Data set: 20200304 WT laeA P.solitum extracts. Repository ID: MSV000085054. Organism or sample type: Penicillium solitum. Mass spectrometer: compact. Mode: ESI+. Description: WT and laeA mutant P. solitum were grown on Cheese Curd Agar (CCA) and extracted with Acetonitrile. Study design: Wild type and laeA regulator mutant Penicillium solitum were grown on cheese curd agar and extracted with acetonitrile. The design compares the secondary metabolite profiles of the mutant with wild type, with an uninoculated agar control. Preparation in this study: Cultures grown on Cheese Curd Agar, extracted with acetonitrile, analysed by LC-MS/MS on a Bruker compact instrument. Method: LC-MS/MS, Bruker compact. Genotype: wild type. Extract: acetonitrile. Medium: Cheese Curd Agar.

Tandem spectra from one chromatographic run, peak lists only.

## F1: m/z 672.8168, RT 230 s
185.1674 32
186.1625 9
213.1624 27
517.7554 31
518.2492 24
518.7584 18
566.7391 100
566.8729 8
567.2328 66
567.2884 17
567.7439 34
568.2443 12
616.8054 9
623.8167 7

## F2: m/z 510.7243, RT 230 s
102.0544 60
147.1098 51
209.0867 26
213.1205 57
244.1279 32
248.1574 100
340.6975 29
383.1614 34
393.1374 36
395.2342 76
411.1537 34
439.0235 32
452.7189 59
494.3524 26

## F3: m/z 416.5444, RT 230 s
131.0466 17
157.1735 19
185.1657 75
213.1592 100
214.1586 28
275.0586 18
297.2104 19
316.1432 22
330.6686 18
337.6956 19
339.8533 19
368.7418 19
395.1826 29
412.2019 24

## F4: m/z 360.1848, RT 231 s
103.0519 18
112.0804 18
113.9621 17
116.0703 47
120.0803 100
129.1052 19
136.0855 23
152.1142 18
195.1149 23
197.1240 17
217.1310 41
233.1272 17
248.8706 16
282.0123 17

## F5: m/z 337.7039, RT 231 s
110.0680 18
129.1047 100
134.0427 39
166.1447 14
167.1140 23
173.1286 20
176.0628 16
197.1663 18
214.1159 14
215.1328 18
230.1680 13
258.1481 15
272.8886 24
320.1958 13

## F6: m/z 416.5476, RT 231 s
98.0590 26
115.0862 29
116.0698 28
139.1594 24
185.1620 100
185.1820 39
198.1341 28
263.7986 27
277.1532 27
322.1960 25
336.0350 31
406.7092 25
408.2120 27
414.2769 33

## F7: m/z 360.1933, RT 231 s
113.9619 15
116.0723 35
120.0805 100
129.1024 12
156.0740 12
195.1049 12
217.1263 31
217.1786 12
231.1189 11
253.2338 11
258.1562 11
261.0373 15
311.1434 12
325.2180 13

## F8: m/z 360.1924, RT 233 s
97.0765 14
101.0764 14
110.0696 17
116.0685 58
120.0799 100
130.0665 27
136.0735 18
151.9339 15
195.1257 14
217.1343 60
218.1286 16
225.0990 14
262.8006 18
263.1434 37

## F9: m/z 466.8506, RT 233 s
116.0812 11
156.0772 17
185.1633 100
186.1736 15
213.1571 39
214.1606 12
363.8068 14
396.1407 12
408.0828 13
426.1111 11
429.4908 13
434.5241 13
435.1872 20
444.1092 14

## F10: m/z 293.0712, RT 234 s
103.0534 19
115.9606 100
117.9663 30
129.0988 27
130.0639 91
131.0740 15
133.9692 30
146.0280 18
170.0590 15
171.0638 13
198.0290 13
212.0531 15
224.0119 18
241.0130 14

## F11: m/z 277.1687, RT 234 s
103.0534 13
110.0692 13
113.9620 13
120.0806 100
129.1036 37
130.0536 16
136.0773 11
147.0800 20
149.0201 12
169.1329 17
183.1501 21
211.1396 72
227.1118 21
244.1282 15

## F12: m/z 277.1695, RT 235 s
98.0645 21
103.0554 25
115.0903 23
120.0796 62
129.1017 43
130.0495 34
147.0741 40
149.0247 44
169.1343 69
181.0952 20
183.1496 64
197.1303 21
211.1461 100
244.1235 29
